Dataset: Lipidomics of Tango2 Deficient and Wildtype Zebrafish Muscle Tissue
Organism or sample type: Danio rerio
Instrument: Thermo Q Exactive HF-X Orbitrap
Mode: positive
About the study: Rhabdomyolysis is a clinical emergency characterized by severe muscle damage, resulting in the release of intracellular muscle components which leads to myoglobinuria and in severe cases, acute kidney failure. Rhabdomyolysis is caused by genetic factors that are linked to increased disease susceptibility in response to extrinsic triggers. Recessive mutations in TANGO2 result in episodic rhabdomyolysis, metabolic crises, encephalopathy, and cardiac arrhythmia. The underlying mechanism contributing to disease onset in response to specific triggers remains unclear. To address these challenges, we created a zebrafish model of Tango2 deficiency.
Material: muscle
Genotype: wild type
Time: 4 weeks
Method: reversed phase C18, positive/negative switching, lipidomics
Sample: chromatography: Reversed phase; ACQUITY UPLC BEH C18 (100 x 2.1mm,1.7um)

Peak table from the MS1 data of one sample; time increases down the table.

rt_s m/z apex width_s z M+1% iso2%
731 236.237 3.2e7 6 1 15 -
731 264.269 3.0e7 13 1 19 -
731 594.583 2.9e7 6 1 38 -
731 558.562 2.7e7 6 1 46 -
731 841.635 1.9e7 8 - - -
731 800.617 1.8e7 8 1 47 -
731 879.592 1.7e7 6 1 60 -
731 565.426 1.5e7 8 1 42 -
731 659.598 1.5e7 8 1 47 -
731 668.593 1.3e7 5 1 47 -
731 563.410 9.0e6 6 1 37 -
731 1353.373 4.3e6 130 - - -
731 900.699 3.3e6 5 - - -
731 254.248 2.9e6 5 - - -
731 914.691 2.8e6 5 - - -
731 502.311 2.4e6 40 - - -
732 616.565 4.6e7 6 1 41 -
732 600.591 3.3e7 6 1 42 -
732 1266.133 3.1e7 7 1 89 41
732 865.719 1.7e7 7 1 46 -
732 389.305 1.5e7 6 1 25 -
732 664.589 1.4e7 7 - - -
732 632.534 6.7e6 12 - - -
732 1246.164 6.4e6 9 1 93 -
732 363.290 5.9e6 6 - - -
732 591.442 5.9e6 7 - - -
732 292.300 5.8e6 5 - - -
732 965.864 3.0e6 27 - - -
732 690.604 2.8e6 14 - - -
732 523.473 2.3e6 7 - - -
733 774.602 4.5e7 9 1 55 19
733 630.619 3.8e7 7 1 47 -
733 633.583 3.4e7 8 1 51 11
733 920.709 3.1e7 11 1 62 20
733 810.686 2.6e7 5 1 55 -
733 848.636 1.1e7 5 1 48 -
733 612.610 7.3e6 7 - - -
733 659.561 5.0e6 10 - - -
733 493.389 2.7e6 9 - - -
735 677.547 1.1e7 7 - - -
735 780.554 1.1e7 62 1 53 -
735 637.555 8.4e6 5 - - -
735 818.694 7.1e6 7 - - -
735 996.743 6.7e6 8 1 77 -
735 672.594 4.9e6 5 - - -
735 656.619 4.7e6 10 - - -
735 830.573 4.5e6 16 - - -
735 311.237 4.0e6 5 - - -
735 804.556 3.6e6 37 - - -
735 778.539 3.2e6 20 - - -
735 749.589 3.2e6 10 - - -
735 338.342 3.0e6 109 - - -
735 754.540 2.8e6 9 - - -
735 353.305 2.4e6 12 - - -
736 655.567 3.6e7 7 1 46 -
736 851.703 3.1e7 7 - - -
736 846.662 1.8e7 7 1 58 -
736 744.589 1.1e7 17 1 46 -
736 631.528 9.6e6 13 - - -
736 787.608 7.2e6 28 - - -
736 654.617 7.0e6 5 - - -
736 822.683 6.3e6 7 - - -
736 661.575 4.7e6 5 - - -
736 835.606 3.7e6 12 - - -
736 814.634 3.3e6 21 - - -
736 945.759 3.2e6 7 - - -
736 686.625 3.1e6 24 - - -
736 981.779 3.1e6 8 - - -
736 627.576 3.0e6 10 - - -
736 932.740 2.8e6 9 - - -
736 593.544 2.7e6 12 - - -
737 604.604 4.1e7 7 1 44 -
737 784.668 3.5e7 7 1 51 -
737 833.712 2.5e7 12 1 62 14
737 791.686 1.7e7 12 - - -
737 669.544 1.7e7 12 1 46 -
737 680.597 1.5e7 5 1 58 -
737 664.622 1.3e7 5 - - -
737 631.566 1.1e7 5 1 50 -
737 710.667 1.1e7 7 1 48 -
737 658.615 1.1e7 7 - - -
737 822.624 9.4e6 5 - - -
737 586.593 8.8e6 7 - - -
737 692.655 6.0e6 11 - - -
737 697.577 5.3e6 5 - - -
737 878.661 4.5e6 5 1 57 -
737 872.722 4.4e6 5 - - -
737 782.627 4.1e6 9 - - -
737 685.515 3.6e6 9 - - -
737 790.562 3.3e6 55 - - -
737 696.566 2.7e6 5 - - -
737 919.745 2.7e6 8 - - -
737 965.782 2.6e6 8 - - -
737 627.534 2.3e6 13 - - -
739 407.316 4.1e7 5 1 30 -
739 673.577 2.6e7 8 1 48 -
739 617.607 1.2e7 13 - - -
739 539.410 1.1e7 9 1 31 -
739 333.279 8.5e6 5 - - -
739 872.678 6.4e6 11 1 75 -
739 714.605 5.5e6 5 - - -
739 859.727 5.4e6 14 1 74 -
739 351.290 5.1e6 5 - - -
739 369.337 4.5e6 12 - - -
739 871.575 4.2e6 5 - - -
740 944.711 3.0e7 7 1 63 -
740 597.489 7.0e6 17 - - -
740 855.592 5.7e6 16 1 66 -
740 1034.758 4.7e6 5 - - -
740 695.559 3.5e6 11 - - -
741 972.742 3.8e7 7 1 65 23
741 882.694 2.9e7 9 1 56 -
741 614.587 1.6e7 8 1 45 -
741 839.616 1.4e7 16 1 62 -
741 387.290 1.0e7 8 - - -
741 889.634 8.6e6 7 - - -
741 617.550 5.9e6 11 1 44 -
741 638.608 5.2e6 11 - - -
741 841.718 4.5e6 5 1 57 -
741 654.576 4.5e6 9 - - -
741 657.544 2.3e6 12 - - -
743 846.704 4.7e7 7 1 52 8
743 250.253 3.1e7 8 1 18 -
743 630.581 2.5e7 7 1 37 -
743 852.711 2.2e7 16 1 71 26
743 614.608 2.1e7 7 1 40 -
743 608.598 2.1e7 7 - - -
743 648.629 1.9e7 8 1 43 -
743 572.577 1.9e7 7 1 42 -
743 772.275 1.8e7 5 1 74 54
743 361.274 1.4e7 5 - - -
743 848.735 7.4e6 5 - - -
743 619.473 7.1e6 7 - - -
743 269.227 6.6e6 9 - - -
743 541.426 5.2e6 7 - - -
743 675.589 5.0e6 9 - - -
743 268.264 4.7e6 32 - - -
743 982.718 4.7e6 5 - - -
743 340.358 4.3e6 8 - - -
743 943.729 4.0e6 5 - - -
743 970.724 3.8e6 9 - - -
743 278.285 3.7e6 9 - - -
743 652.589 3.2e6 12 - - -
743 660.630 2.6e6 13 - - -
743 672.646 2.4e6 5 - - -
744 596.598 3.8e7 7 1 47 -
744 567.442 3.5e7 7 1 42 -
744 910.693 3.4e7 7 1 65 -
744 310.311 2.8e7 8 1 20 -
744 578.588 2.7e7 7 1 43 -
744 844.652 2.5e7 8 1 29 -
744 622.614 2.5e7 8 1 44 -
744 649.577 1.8e7 4 1 43 -
744 877.730 7.6e6 17 1 67 -
744 309.327 7.3e6 8 - - -
744 908.709 5.8e6 8 - - -
744 915.649 4.6e6 7 - - -
744 618.581 4.1e6 5 - - -
745 640.625 3.2e7 7 1 43 -
745 616.604 2.6e7 13 - - -
745 717.602 5.0e6 5 - - -
745 840.730 3.3e6 5 - - -
745 656.597 3.2e6 9 - - -
747 796.670 3.5e7 7 1 55 -
747 776.653 2.5e7 7 1 48 13
747 807.693 1.9e7 7 1 47 21
747 822.719 1.7e7 7 1 56 -
747 837.666 1.4e7 15 - - -
747 634.614 1.2e7 15 1 51 -
747 947.913 1.1e7 11 1 73 25
747 713.570 1.1e7 5 - - -
747 727.568 8.9e6 5 1 61 -
747 884.736 8.4e6 11 1 61 -
747 650.643 6.8e6 8 1 60 -
747 783.676 5.8e6 5 - - -
747 632.634 4.9e6 7 - - -
747 893.725 4.1e6 15 - - -
747 827.635 4.1e6 9 - - -
747 998.753 4.0e6 8 1 59 -
747 928.760 2.9e6 13 - - -
747 813.597 2.6e6 8 - - -
748 967.881 3.9e7 8 1 70 26
748 823.667 3.2e7 7 1 56 -
748 665.598 2.1e7 59 1 61 -
748 809.611 1.1e7 5 - - -
748 853.640 4.6e6 10 - - -
748 1025.935 3.8e6 8 1 89 -
748 1068.994 3.7e6 20 1 64 -
748 608.568 2.9e6 12 - - -
748 754.539 2.7e6 16 - - -
748 643.621 2.5e6 9 - - -
749 661.577 4.1e7 5 1 43 -
749 910.750 1.4e7 28 1 63 -
749 384.326 1.1e7 23 1 29 -
749 624.629 8.9e6 7 - - -
749 906.694 6.5e6 13 1 68 -
749 906.259 6.4e6 7 - - -
749 907.260 6.2e6 7 1 73 -
749 898.691 6.1e6 7 - - -
749 934.755 5.8e6 27 1 72 -
749 806.689 5.3e6 14 - - -
749 949.870 4.0e6 7 1 66 -
749 903.743 3.9e6 20 - - -
751 881.606 4.3e7 8 1 62 25
751 1022.758 4.1e7 8 1 68 28
751 480.155 2.3e7 135 - - -
751 916.703 1.5e7 7 1 66 -
751 631.565 1.4e7 11 1 51 -
751 606.617 8.2e6 7 - - -
751 864.689 6.3e6 7 - - -
751 902.724 5.2e6 11 - - -
751 850.663 5.1e6 8 - - -
751 786.686 4.8e6 5 - - -
751 671.560 4.6e6 15 - - -
751 830.572 2.8e6 14 - - -
752 591.441 3.8e7 8 1 43 -
752 647.459 3.2e7 8 1 48 -
752 758.606 1.9e7 8 1 48 -
752 942.717 1.5e7 8 1 60 -
752 367.321 1.3e7 8 1 26 -
752 928.737 6.2e6 8 1 69 -
752 689.717 5.0e6 8 - - -
752 830.713 5.0e6 12 - - -
752 961.769 3.3e6 33 - - -
752 620.598 3.1e6 5 - - -
752 900.705 3.1e6 5 - - -
753 907.622 4.7e7 8 1 62 24
753 893.681 1.7e7 5 - - -
753 313.274 1.6e7 11 1 19 -
753 847.728 1.2e7 11 1 66 -
753 1740.384 1.2e7 5 1 100 51
753 439.378 6.6e6 8 - - -
753 629.571 5.0e6 8 - - -
753 927.717 4.4e6 5 - - -
755 341.305 4.4e7 7 1 25 -
755 339.289 3.5e7 7 1 23 -
755 780.672 3.4e7 7 1 51 11
755 579.535 3.3e7 9 1 45 10
755 645.543 2.9e7 7 1 47 -
755 610.614 2.8e7 7 1 45 -
755 936.709 2.8e7 7 1 76 22
755 640.588 2.7e7 7 1 50 11
755 592.603 2.0e7 5 - - -
755 636.629 1.6e7 12 1 49 -
755 618.619 1.3e7 7 1 40 -
755 387.290 1.0e7 7 - - -
755 619.528 9.8e6 9 1 36 -
755 798.685 9.3e6 5 - - -
755 796.644 8.7e6 7 1 42 -
755 784.622 8.0e6 5 - - -
755 614.572 6.6e6 5 - - -
755 732.590 3.8e6 5 - - -
755 661.515 3.8e6 8 - - -
755 1000.766 3.6e6 11 - - -
755 724.681 3.4e6 9 - - -
756 894.695 3.9e7 7 1 58 -
756 656.584 7.5e6 11 - - -
756 1714.368 7.5e6 7 1 108 77
756 829.719 6.1e6 8 - - -
756 805.696 4.3e6 7 - - -
756 760.621 3.8e6 7 - - -
756 563.410 3.7e6 11 - - -
756 1070.755 3.0e6 5 - - -
756 809.588 2.7e6 34 - - -
756 1042.976 2.4e6 8 - - -
757 866.661 3.4e7 7 1 51 -
757 839.703 1.3e7 5 1 46 -
757 879.647 1.2e7 7 1 60 -
757 857.667 1.0e7 5 1 62 -
757 840.648 7.3e6 5 - - -
757 1688.350 7.2e6 5 1 111 -
757 1280.353 2.5e6 27 - - -
759 882.698 4.6e7 8 1 61 -
759 680.656 4.4e7 7 1 55 13
759 860.720 3.9e7 5 1 52 -
759 1074.790 1.8e7 7 1 79 27
759 866.728 1.4e7 7 - - -
759 628.602 1.3e7 7 1 38 -
759 662.645 9.3e6 8 - - -
759 956.738 9.0e6 5 1 70 -
759 581.457 8.8e6 7 1 42 -
759 996.734 7.5e6 5 - - -
759 369.337 5.6e6 8 - - -
759 895.624 5.5e6 5 - - -
759 622.492 5.2e6 5 - - -
759 579.442 4.3e6 7 - - -
759 899.678 3.8e6 5 - - -
759 692.620 2.5e6 5 - - -
759 854.704 2.4e6 8 - - -
760 803.701 3.7e7 7 1 53 -
760 867.731 2.0e7 8 1 52 -
760 784.647 1.9e7 7 1 59 22
760 932.711 9.7e6 7 1 63 -
760 947.774 9.1e6 13 1 63 -
760 793.635 7.7e6 8 1 48 -
760 657.584 7.1e6 12 - - -
760 593.550 6.4e6 9 - - -
760 674.645 5.7e6 8 1 42 -
760 921.758 5.5e6 13 - - -
760 758.633 5.0e6 5 - - -
760 960.766 4.5e6 21 - - -
760 831.592 4.3e6 7 - - -
760 893.720 3.9e6 12 - - -
760 644.634 2.9e6 18 - - -
760 833.591 2.9e6 19 - - -
761 654.639 5.4e7 8 1 47 -
761 670.611 4.1e7 7 1 51 12
761 822.662 3.0e7 15 - - -
761 1302.260 1.4e7 5 1 89 -
761 946.726 1.3e7 8 1 57 -
761 857.606 9.5e6 20 1 63 -
761 827.617 4.4e6 11 - - -
761 1575.429 3.5e6 125 - - -
761 653.636 2.4e6 5 - - -
761 805.634 2.4e6 8 - - -
763 917.664 4.3e7 7 1 64 21
763 612.608 4.3e7 8 1 50 11
763 828.694 2.3e7 7 1 62 -
763 834.701 2.1e7 7 1 46 -
763 619.473 2.1e7 8 1 56 -
763 933.639 2.0e7 7 1 63 29
763 541.426 1.7e7 17 - - -
763 828.649 1.6e7 7 1 52 -
763 687.629 1.4e7 7 1 48 -
763 617.457 1.3e7 8 1 41 -
763 600.609 7.9e6 7 - - -
763 684.651 7.2e6 13 1 35 -
763 666.640 6.8e6 7 - - -
763 968.735 6.1e6 8 1 78 -
763 1515.271 4.4e6 8 1 95 -
763 778.608 4.1e6 5 - - -
763 692.657 3.8e6 5 - - -
763 954.749 2.9e6 5 - - -
763 953.735 2.6e6 9 - - -
764 797.691 7.4e6 7 - - -
764 1499.298 5.0e6 5 1 109 -
764 904.743 4.5e6 8 - - -
764 1796.489 3.3e6 99 - - -
764 383.331 2.2e6 56 - - -
765 883.622 3.6e7 9 1 59 25
765 962.725 2.4e7 7 1 67 31
765 918.720 1.2e7 9 1 60 -
765 656.636 1.1e7 9 1 46 -
765 808.646 1.1e7 8 1 57 -
765 914.774 6.4e6 15 - - -
765 1276.247 5.9e6 5 - - -
765 334.128 5.6e6 169 - - -
765 772.649 5.3e6 13 - - -
765 385.274 4.4e6 11 - - -
765 1723.470 3.6e6 102 - - -
765 252.269 2.5e6 8 - - -
765 878.729 2.2e6 11 - - -
767 622.614 3.3e7 7 1 43 -
767 628.622 3.3e7 5 1 42 -
767 820.704 3.2e7 8 1 83 33
767 586.593 3.1e7 7 1 43 -
767 644.596 2.6e7 5 1 49 -
767 920.711 2.1e7 8 1 67 -
767 802.633 1.6e7 7 1 46 -
767 948.737 1.5e7 9 1 64 -
767 661.614 1.3e7 8 1 55 -
767 658.650 1.3e7 5 1 43 -
767 886.751 1.1e7 27 1 70 -
767 844.727 7.7e6 11 - - -
767 389.305 6.3e6 5 - - -
767 1473.283 5.4e6 5 1 90 -
767 1489.257 3.1e6 7 1 105 -
767 283.283 2.4e6 13 - - -
768 846.293 2.0e7 5 1 85 74
768 908.792 5.4e6 5 - - -
768 905.664 2.7e6 9 - - -
769 900.708 2.6e7 15 1 71 -
769 798.661 2.0e7 13 1 59 -
769 936.769 1.1e7 23 1 47 35
769 879.741 9.2e6 12 1 79 -
769 760.644 8.8e6 19 1 50 -
769 734.628 4.0e6 7 - - -
769 963.785 3.4e6 35 - - -
769 619.566 2.8e6 15 - - -
771 812.702 3.8e7 5 1 59 -
771 818.708 3.0e7 13 1 47 -
771 633.638 2.2e7 7 1 26 -
771 853.672 1.7e7 5 1 64 -
771 980.278 1.1e7 9 1 81 72
771 614.623 1.0e7 7 - - -
771 611.467 7.4e6 8 1 40 -
771 815.620 6.4e6 12 1 49 -
771 218.842 6.4e6 15 - - -
771 910.728 6.2e6 20 1 63 -
771 970.787 5.9e6 5 1 90 -
771 682.653 5.0e6 13 - - -
771 1765.345 4.7e6 5 - - -
771 683.608 4.5e6 60 - - -
771 539.410 4.4e6 21 - - -
771 259.206 3.5e6 5 - - -
771 241.195 3.3e6 5 - - -
771 1458.945 3.1e6 22 - - -
771 1724.468 3.1e6 98 1 58 -
771 1795.488 2.9e6 27 - - -
771 867.746 2.7e6 8 - - -
